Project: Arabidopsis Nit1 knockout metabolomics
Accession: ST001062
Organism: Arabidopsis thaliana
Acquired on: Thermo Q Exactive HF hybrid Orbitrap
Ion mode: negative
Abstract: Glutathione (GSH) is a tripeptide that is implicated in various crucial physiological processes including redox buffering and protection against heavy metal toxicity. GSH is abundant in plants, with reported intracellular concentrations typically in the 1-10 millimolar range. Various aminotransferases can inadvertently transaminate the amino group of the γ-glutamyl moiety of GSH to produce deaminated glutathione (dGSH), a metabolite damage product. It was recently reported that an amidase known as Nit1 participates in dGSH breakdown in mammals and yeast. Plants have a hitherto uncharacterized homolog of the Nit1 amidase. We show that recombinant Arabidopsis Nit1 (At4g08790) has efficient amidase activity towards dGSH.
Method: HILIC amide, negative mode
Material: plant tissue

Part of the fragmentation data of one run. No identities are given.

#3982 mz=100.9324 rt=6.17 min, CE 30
Mz 100.9324; int 100 / Mz 73.0282; int 10 / Mz 59.0127; int 5

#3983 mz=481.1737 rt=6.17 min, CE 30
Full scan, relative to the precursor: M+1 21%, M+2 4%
Mz 481.1741; int 100 / Mz 149.0446; int 56 / Mz 349.1315; int 14 / Mz 89.0232; int 9 / Mz 131.0341; int 4 / Mz 337.0976; int 3 / Mz 113.0232; int 2 / Mz 59.0124; int 2 / Mz 319.0837; int 1 / Mz 421.1528; int 1 / Mz 157.0301; int 1 / Mz 145.0305; int 1 / Mz 419.1753; int 1 / Mz 143.0512; int 1 / Mz 85.0085; int 1 / Mz 323.1361; int 1 / Mz 277.0751; int 1 / Mz 101.0230; int 1 / Mz 71.0125; int 1 / Mz 187.0418; int 1 / Mz 187.0785; int 1

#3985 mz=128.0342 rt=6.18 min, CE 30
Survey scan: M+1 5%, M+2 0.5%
Mz 128.0342; int 100 / Mz 80.1832; int 1 / Mz 82.0284; int 1 / Mz 100.4855; int 1 / Mz 77.2576; int 1

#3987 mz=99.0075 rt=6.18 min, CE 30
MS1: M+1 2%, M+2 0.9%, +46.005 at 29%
Mz 71.0126; int 100 / Mz 99.0075; int 5 / Mz 78.9645; int 3 / Mz 71.9173; int 3

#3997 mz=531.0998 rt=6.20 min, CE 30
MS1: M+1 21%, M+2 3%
Mz 223.0610; int 100 / Mz 164.0470; int 13 / Mz 71.0125; int 9 / Mz 213.9487; int 6 / Mz 194.0488; int 4 / Mz 213.9734; int 3 / Mz 115.0027; int 2 / Mz 179.0703; int 2 / Mz 339.0707; int 2 / Mz 195.0505; int 2 / Mz 222.0322; int 1 / Mz 208.0374; int 1 / Mz 304.2476; int 1

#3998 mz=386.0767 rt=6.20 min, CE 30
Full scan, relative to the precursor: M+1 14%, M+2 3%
Mz 194.0487; int 100 / Mz 79.9559; int 2

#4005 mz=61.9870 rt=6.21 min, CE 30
Mz 61.9870; int 100

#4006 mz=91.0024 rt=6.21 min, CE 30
Mz 62.8913; int 100

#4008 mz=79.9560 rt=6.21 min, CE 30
Mz 79.9561; int 100 / Mz 57.5799; int 1 / Mz 69.1772; int 1

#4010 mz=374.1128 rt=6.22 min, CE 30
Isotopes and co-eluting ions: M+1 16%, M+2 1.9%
Mz 194.0487; int 100 / Mz 79.9568; int 2 / Mz 194.0912; int 1

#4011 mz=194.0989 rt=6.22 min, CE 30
Mz 79.9561; int 100 / Mz 106.9798; int 17

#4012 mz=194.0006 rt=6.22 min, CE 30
Mz 79.9561; int 100 / Mz 106.9797; int 21 / Mz 80.9639; int 7

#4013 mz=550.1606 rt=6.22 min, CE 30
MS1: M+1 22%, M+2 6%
Mz 194.0487; int 100 / Mz 79.9560; int 2

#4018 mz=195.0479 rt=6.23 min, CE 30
Mz 195.0515; int 100 / Mz 79.9561; int 8 / Mz 106.9798; int 1 / Mz 80.9556; int 1 / Mz 80.9641; int 1

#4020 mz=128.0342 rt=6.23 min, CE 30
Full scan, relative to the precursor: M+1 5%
Mz 128.0343; int 100 / Mz 82.0283; int 2 / Mz 66.9636; int 1

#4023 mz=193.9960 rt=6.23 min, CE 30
Mz 79.9561; int 100 / Mz 106.9797; int 17 / Mz 193.9943; int 7 / Mz 80.9640; int 6

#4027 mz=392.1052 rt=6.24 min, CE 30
Mz 195.0521; int 100 / Mz 194.0489; int 90 / Mz 196.0436; int 78 / Mz 197.0473; int 64 / Mz 79.9563; int 5 / Mz 217.1969; int 5 / Mz 81.9521; int 5 / Mz 274.0191; int 2 / Mz 194.0185; int 1 / Mz 56.9601; int 1 / Mz 71.9586; int 1

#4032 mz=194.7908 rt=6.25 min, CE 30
Mz 79.9561; int 100 / Mz 106.9798; int 13 / Mz 80.9556; int 10

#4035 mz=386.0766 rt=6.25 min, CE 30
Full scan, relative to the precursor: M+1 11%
Mz 194.0487; int 100 / Mz 79.9559; int 2 / Mz 194.0056; int 1

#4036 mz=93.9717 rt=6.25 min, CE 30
Mz 85.0051; int 100 / Mz 62.0902; int 92 / Mz 51.9057; int 89 / Mz 50.9864; int 88

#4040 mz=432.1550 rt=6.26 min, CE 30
Mz 194.0487; int 100 / Mz 212.8280; int 7 / Mz 79.9563; int 2

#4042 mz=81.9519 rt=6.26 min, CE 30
Mz 81.9519; int 100 / Mz 78.6280; int 8 / Mz 63.1578; int 7

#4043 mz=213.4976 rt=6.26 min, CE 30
Mz 64.9691; int 100 / Mz 103.8803; int 91 / Mz 186.8311; int 82

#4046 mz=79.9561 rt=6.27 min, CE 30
Mz 79.9561; int 100 / Mz 51.9702; int 2

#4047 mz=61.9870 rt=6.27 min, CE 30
Mz 61.9870; int 100

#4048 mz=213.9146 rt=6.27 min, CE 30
Mz 148.1127; int 100 / Mz 79.6882; int 74 / Mz 67.8036; int 61 / Mz 50.6887; int 60

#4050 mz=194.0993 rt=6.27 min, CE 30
Mz 79.9561; int 100 / Mz 106.9797; int 16 / Mz 194.1031; int 8

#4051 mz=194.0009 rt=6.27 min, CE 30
Mz 79.9560; int 100 / Mz 106.9796; int 17

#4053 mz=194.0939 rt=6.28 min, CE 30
Mz 79.9561; int 100 / Mz 106.9798; int 17 / Mz 194.0916; int 14 / Mz 80.9640; int 6

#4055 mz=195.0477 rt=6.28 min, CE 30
Mz 79.9561; int 100 / Mz 80.9554; int 12 / Mz 106.9798; int 12
